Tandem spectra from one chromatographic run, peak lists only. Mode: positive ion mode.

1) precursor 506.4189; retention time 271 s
88.1130(44); 116.1432(2); 147.0243(4); 149.0208(2); 200.9343(2); 321.0197(9); 321.0523(3); 321.1187(2); 377.0954(47); 377.1893(4); 383.9582(2); 393.2972(2); 425.2556(2); 433.1600(24); 433.1801(2); 433.2444(2); 433.2650(2); 453.2114(2); 489.2156(43); 489.3059(3); 489.3301(2); 506.4182(100)

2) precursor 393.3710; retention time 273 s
57.0741(4); 67.0556(4); 71.0871(5); 72.0878(2); 109.1013(25); 113.1331(4); 114.1350(3); 121.0294(3); 149.0230(100); 150.0263(90); 151.0278(54); 167.0340(9); 168.0380(15); 169.0388(10); 261.1577(5); 262.1507(2); 263.1554(3); 280.1647(9); 281.1700(10); 393.3755(54)

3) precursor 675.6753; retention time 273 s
184.0731(100); 185.0760(35); 186.0779(15); 285.1301(3); 285.1767(2); 321.3263(5); 338.3434(70); 397.2969(9); 616.1664(3); 616.2032(2); 657.5009(5); 657.5262(2); 658.4874(7); 658.5222(3); 658.5526(7); 675.6788(28)

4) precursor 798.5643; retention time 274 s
149.0230(3); 184.0729(23); 391.2849(19); 780.5597(100); 798.5700(99)

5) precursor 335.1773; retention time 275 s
57.0717(5); 149.0223(12); 154.9307(1); 159.0793(6); 175.0280(1); 185.1432(4); 193.0448(5); 197.1336(6); 213.1595(6); 215.1360(6); 223.0521(4); 243.1855(18); 256.9613(11); 269.1896(4); 271.2035(18); 271.2206(4); 277.1352(5); 279.1047(3); 279.1168(11); 281.1328(3); 283.1532(2); 335.1801(100)

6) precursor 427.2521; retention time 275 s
59.0615(2); 88.1099(2); 88.1201(1); 105.0257(1); 111.0480(1); 117.0702(2); 149.0143(1); 149.1349(1); 153.1658(1); 164.9834(9); 178.9982(17); 184.0770(1); 185.1173(2); 192.9842(2); 211.2125(2); 247.0602(7); 261.0740(6); 263.0644(3); 383.1794(10); 409.2602(3); 409.3640(10); 427.2524(100)

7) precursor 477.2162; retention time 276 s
213.1642(3); 215.1431(8); 223.0511(13); 243.1745(3); 271.2055(16); 279.1147(27); 305.0331(13); 335.1776(50); 361.0965(33); 417.1591(100); 477.2203(8)

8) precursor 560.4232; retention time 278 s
88.1140(20); 170.1307(2); 313.2732(2); 524.4524(5); 525.4091(6); 542.4205(3); 542.4780(8); 543.3956(4); 560.4268(100)

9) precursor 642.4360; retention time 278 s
239.2362(3); 385.2964(7); 456.1341(2); 487.3417(4); 505.3511(12); 511.1908(2); 512.1935(8); 513.1937(9); 568.2571(4); 569.2658(10); 624.3187(4); 625.3192(100); 625.4117(17); 642.4395(17)

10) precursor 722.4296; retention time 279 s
102.1280(29); 509.1832(7); 565.2502(5); 621.3120(94); 722.4274(100)

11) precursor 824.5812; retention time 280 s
184.0731(21); 806.5718(100); 824.5806(92)

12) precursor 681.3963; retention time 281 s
215.1423(3); 223.0513(5); 271.2061(7); 279.1150(8); 335.1780(12); 397.0616(2); 453.1239(12); 509.1855(37); 565.2485(44); 621.3105(100); 622.3199(7)

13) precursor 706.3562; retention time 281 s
86.0722(100); 184.0724(30); 224.0658(20); 267.9969(35); 268.9996(18); 282.0490(28); 343.0204(21); 355.0661(18); 357.0621(42); 357.0777(43); 358.0613(22); 359.0671(55); 372.1040(25); 373.1054(94); 374.1005(32); 431.0878(57); 432.0863(35); 447.1181(84); 448.1276(27); 449.1115(18); 449.1334(18); 646.2963(25)

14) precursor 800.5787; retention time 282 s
184.0731(20); 782.5701(100); 800.5800(77)

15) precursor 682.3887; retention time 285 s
279.1151(2); 335.1773(3); 336.1816(3); 453.1251(3); 454.1265(4); 509.1870(10); 510.1906(19); 565.2473(6); 566.2534(20); 621.3127(15); 622.3156(100)

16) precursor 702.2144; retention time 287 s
184.0723(5); 207.0324(2); 221.0851(1); 223.0634(9); 267.0023(6); 281.0513(9); 297.0825(7); 315.0923(2); 341.0168(16); 355.0714(39); 371.1012(41); 415.0374(2); 429.0890(34); 445.1221(29); 503.1038(2); 519.1302(3); 643.2945(17); 644.2947(23); 651.1556(1); 667.1729(11); 685.1901(3); 702.2156(100)

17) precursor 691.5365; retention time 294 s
184.0728(7); 301.1422(30); 413.2674(100); 691.5426(30)

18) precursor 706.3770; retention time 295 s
86.0716(18); 88.1155(3); 184.0710(10); 185.0737(2); 290.1926(7); 316.1934(4); 327.2545(2); 357.0864(3); 413.2737(7); 415.2589(4); 447.1307(3); 508.4643(2); 526.4843(16); 544.4926(16); 544.5167(2); 621.4337(2); 646.1285(5); 646.2269(3); 646.3169(10); 688.5182(5); 689.4675(3); 706.3834(100)

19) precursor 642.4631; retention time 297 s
105.0702(10); 385.2960(6); 505.3545(8); 519.3329(3); 625.4121(100)

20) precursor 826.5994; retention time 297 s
184.0725(13); 391.2809(2); 419.3181(2); 808.5734(84); 826.5931(100)

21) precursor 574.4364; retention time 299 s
149.0226(37); 205.0849(38); 277.2230(7); 279.1590(100); 296.1915(6); 385.3476(2); 402.4211(3); 420.4376(2); 539.4350(5); 539.4547(3); 556.3911(3); 557.4440(9); 574.4377(75)

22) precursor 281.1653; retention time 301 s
121.0311(4); 122.0321(4); 123.0288(2); 149.0232(62); 150.0269(92); 151.0282(100); 205.0862(5); 206.0890(7); 207.0926(20); 281.1648(30)

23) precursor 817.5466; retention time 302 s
163.1122(3); 179.1062(3); 184.0728(1); 219.1743(11); 346.1767(1); 364.1884(2); 470.2319(6); 475.2661(1); 526.2753(2); 526.3005(3); 576.2761(4); 582.3520(2); 632.3361(10); 688.3957(36); 697.5319(4); 713.5123(1); 744.4606(16); 800.5274(11); 817.5546(100)

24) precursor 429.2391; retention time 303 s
119.0842(3); 137.0950(4); 165.0903(100); 179.1070(3); 205.1201(11); 383.3275(5); 412.3881(3); 429.2397(84)

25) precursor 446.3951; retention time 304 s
69.0699(2); 83.0868(2); 111.1153(3); 139.0740(9); 165.0906(100); 205.1264(5); 289.2906(3); 290.2845(4); 290.3138(3); 307.3072(5); 308.3080(3); 316.2345(3); 400.3704(5); 410.3549(3); 411.3189(4); 411.3592(6); 418.3683(5); 418.3923(3); 428.3646(15); 428.3876(47); 429.3155(3); 429.3742(59)

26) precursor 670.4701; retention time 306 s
119.0861(11); 135.0778(3); 239.2361(11); 367.2897(3); 385.2973(39); 397.2555(2); 501.3621(15); 519.3716(63); 533.4993(6); 617.5053(3); 653.3834(4); 653.4465(89); 670.4726(100)

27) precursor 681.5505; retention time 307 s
453.1293(1); 468.4702(2); 474.4687(1); 498.4842(11); 509.1812(1); 565.2516(1); 621.3107(7); 622.4764(27); 664.4526(1); 681.5522(100)

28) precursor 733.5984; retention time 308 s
184.0727(23); 675.5444(100); 733.5952(22)

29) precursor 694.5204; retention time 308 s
407.2567(2); 474.4675(4); 492.4724(5); 579.5334(95); 664.9765(7); 677.5289(2); 694.5176(100)

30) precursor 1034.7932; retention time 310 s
413.2758(24); 414.2597(8); 414.2954(5); 514.4589(6); 638.4362(17); 638.4678(6); 643.2914(29); 643.3160(8); 644.2935(26); 644.3219(7); 697.5256(100); 697.5668(17); 698.5211(14); 972.5311(6); 974.5688(14); 1003.9413(9); 1034.7844(81)

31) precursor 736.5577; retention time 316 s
184.0726(19); 540.4630(2); 595.4520(3); 664.4720(5); 678.5072(100); 723.5364(2); 736.5588(43)

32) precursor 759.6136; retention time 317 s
184.0729(20); 701.5590(100); 759.6097(22)

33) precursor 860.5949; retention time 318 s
262.2533(21); 280.2614(2); 500.4804(12); 518.4919(95); 536.5016(19); 600.5046(4); 680.5393(3); 784.5910(5); 802.5392(4); 802.5978(5); 842.5990(100)

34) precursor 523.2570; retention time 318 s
107.0483(5); 117.0712(2); 121.0645(1); 129.0750(2); 131.0480(2); 131.0694(1); 131.0873(5); 132.1367(1); 133.0986(1); 141.0667(2); 144.0582(1); 145.0607(2); 147.0770(1); 159.0192(5); 159.0810(23); 215.0830(10); 253.1149(1); 370.7521(1); 505.4074(1); 523.2599(100)

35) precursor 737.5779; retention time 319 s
184.0714(18); 185.0754(2); 579.5307(1); 579.5460(2); 596.4917(2); 678.4936(2); 678.5373(1); 679.4810(4); 679.5117(22); 679.5549(1); 679.5693(3); 692.4538(2); 723.5667(2); 737.5777(100)

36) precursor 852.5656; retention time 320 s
184.0723(21); 575.5024(49); 834.5951(100); 835.5240(6); 835.5553(3)

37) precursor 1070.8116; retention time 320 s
184.0695(1); 643.3148(3); 680.3974(4); 680.4384(5); 711.5477(3); 720.5153(11); 723.5511(5); 740.5255(3); 863.4765(4); 863.5449(1); 882.5720(3); 1070.8090(100)

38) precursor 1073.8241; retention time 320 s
540.4620(5); 664.4492(6); 664.4666(12); 723.4812(2); 723.5361(100); 723.5845(4); 724.5334(9); 724.5503(4); 1073.8147(87)

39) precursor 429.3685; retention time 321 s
135.0856(1); 137.0955(2); 149.0967(3); 163.1112(4); 165.0912(43); 175.1145(1); 177.0858(1); 177.0945(1); 179.1024(1); 189.1252(1); 191.1083(3); 191.1336(1); 201.1248(2); 205.1202(4); 233.1545(2); 289.2168(2); 303.2334(1); 317.2446(1); 383.3447(1); 401.3401(1); 411.3660(1); 429.3745(100)

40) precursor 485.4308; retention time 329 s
59.0627(37); 467.3544(1); 467.4368(4); 467.4512(2); 468.4413(4); 485.4358(100)

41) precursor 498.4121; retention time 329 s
88.1146(2); 109.1044(3); 137.0983(5); 165.0907(60); 193.0875(25); 211.0955(28); 242.2167(2); 270.2396(2); 344.9423(6); 461.9071(6); 463.3792(100); 463.4327(3); 481.4097(3); 481.4785(3); 498.4172(55)

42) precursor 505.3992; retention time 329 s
59.0632(100); 149.0175(10); 150.0241(10); 219.1733(13); 445.3561(24)

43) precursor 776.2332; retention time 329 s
184.0739(5); 185.0766(1); 207.0309(1); 221.0822(1); 223.0645(4); 266.9991(4); 281.0514(13); 297.0838(4); 341.0178(10); 355.0698(29); 371.1017(34); 389.1142(3); 415.0401(2); 429.0919(15); 445.1189(21); 503.1085(12); 519.1425(4); 593.4540(6); 717.4440(6); 741.1993(14); 773.7570(1); 776.2344(100)

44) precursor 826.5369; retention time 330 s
184.0727(6); 643.4735(8); 767.4660(11); 768.5430(1); 768.5984(1); 806.0456(1); 808.5889(29); 823.8803(1); 826.5452(100)

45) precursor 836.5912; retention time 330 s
165.0913(3); 184.0740(10); 429.3727(4); 778.5388(100); 818.6147(10)

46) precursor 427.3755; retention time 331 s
59.0614(3); 67.0592(6); 121.1027(5); 139.1104(11); 149.1013(7); 185.1179(87); 203.1258(4); 279.2284(5); 293.2600(3); 297.2337(5); 315.2518(19); 344.2089(2); 383.1773(19); 409.3720(6); 410.4093(26); 427.3790(100)

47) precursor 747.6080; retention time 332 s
184.0725(35); 301.1425(1); 469.3484(2); 689.5623(47); 729.5976(3); 747.6057(100)

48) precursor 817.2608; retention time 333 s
179.1098(4); 184.0742(19); 219.1747(17); 470.2404(5); 491.3219(4); 502.3289(6); 564.3513(7); 632.3268(7); 688.4297(4); 730.5398(100); 730.6042(7); 732.5369(5); 752.5262(7); 758.5468(5); 758.5919(7); 759.5907(13); 799.5375(7); 799.6263(3); 800.5229(17); 806.5160(3); 814.9462(4); 817.2651(62)

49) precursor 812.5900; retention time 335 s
184.0735(13); 754.5421(100); 794.6086(6); 812.5986(53)

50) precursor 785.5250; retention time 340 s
184.0730(26); 185.0753(4); 186.0791(3); 203.1424(3); 219.1738(100); 220.1772(51); 342.3178(3); 602.4863(2); 626.5240(6); 644.4810(4); 666.4798(3); 725.5597(28); 726.4707(9); 727.5753(38); 729.4634(3); 767.5497(14); 768.5532(4); 783.0150(4)

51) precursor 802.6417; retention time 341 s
203.1424(3); 219.1741(100); 220.1776(55); 619.4705(17); 729.4647(5); 743.4637(18); 785.5316(33); 799.9951(2)

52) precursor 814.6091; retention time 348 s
184.0728(11); 756.5572(100); 814.6077(25)

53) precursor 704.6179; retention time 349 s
86.0974(4); 124.9997(10); 184.0727(100); 184.9615(6); 185.0752(46); 686.5710(23); 702.3358(10)

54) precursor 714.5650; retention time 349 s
184.0724(28); 520.4980(4); 542.4904(12); 573.4923(30); 666.4832(34); 685.0137(3); 703.5748(100); 704.5790(2); 714.5545(78)

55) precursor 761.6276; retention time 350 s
184.0730(21); 703.5762(100); 761.6270(20)

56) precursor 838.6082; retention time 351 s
184.0731(10); 780.5569(100); 838.6101(25)

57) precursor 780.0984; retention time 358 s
184.0728(100); 596.4715(11); 597.4733(6); 720.4678(10); 720.5014(3); 721.4610(5); 752.5714(4); 778.0723(3)

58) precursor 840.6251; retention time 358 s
184.0727(11); 782.5699(100); 840.6210(22)

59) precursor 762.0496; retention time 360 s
184.0722(4); 472.2439(1); 478.3229(1); 500.3260(3); 502.3259(2); 528.5059(2); 546.5364(2); 573.4891(2); 599.5007(2); 599.5280(2); 621.5046(1); 633.9290(2); 703.5724(12); 708.4572(2); 719.4893(1); 725.5594(1); 735.6028(2); 736.5921(2); 744.5701(2); 748.5604(2); 749.0706(1); 762.0438(100)

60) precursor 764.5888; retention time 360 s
184.0738(16); 337.2757(7); 579.5405(4); 623.5051(100); 706.5396(40)

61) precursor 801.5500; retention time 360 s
124.9976(3); 184.0739(49); 185.0769(2); 219.1739(100); 502.3242(7); 618.5283(15); 741.5918(2); 742.4723(2); 742.5153(25); 745.4965(4); 751.5890(4); 784.4849(3); 784.5256(21); 794.5709(3); 798.5491(2); 798.5850(4)

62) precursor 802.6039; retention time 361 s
184.0726(22); 219.1751(9); 220.1782(6); 597.4887(4); 619.4672(47); 743.4625(46); 744.5546(100); 785.5211(2)

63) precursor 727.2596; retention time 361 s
146.9821(3); 522.5197(6); 542.4914(2); 544.5052(52); 585.4866(3); 586.4915(13); 668.4974(100); 725.5714(3)

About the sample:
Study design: Plasma from bariatric weight loss clinic patients with different glycemic status (normoglycemic, pre-diabetic, diabetic) and with or without neuropathy was profiled by untargeted metabolomics. The design allows comparing glycemic groups and neuropathy status.
Method: reversed-phase LC-MS positive mode QTOF
Run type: pooled QC
Project: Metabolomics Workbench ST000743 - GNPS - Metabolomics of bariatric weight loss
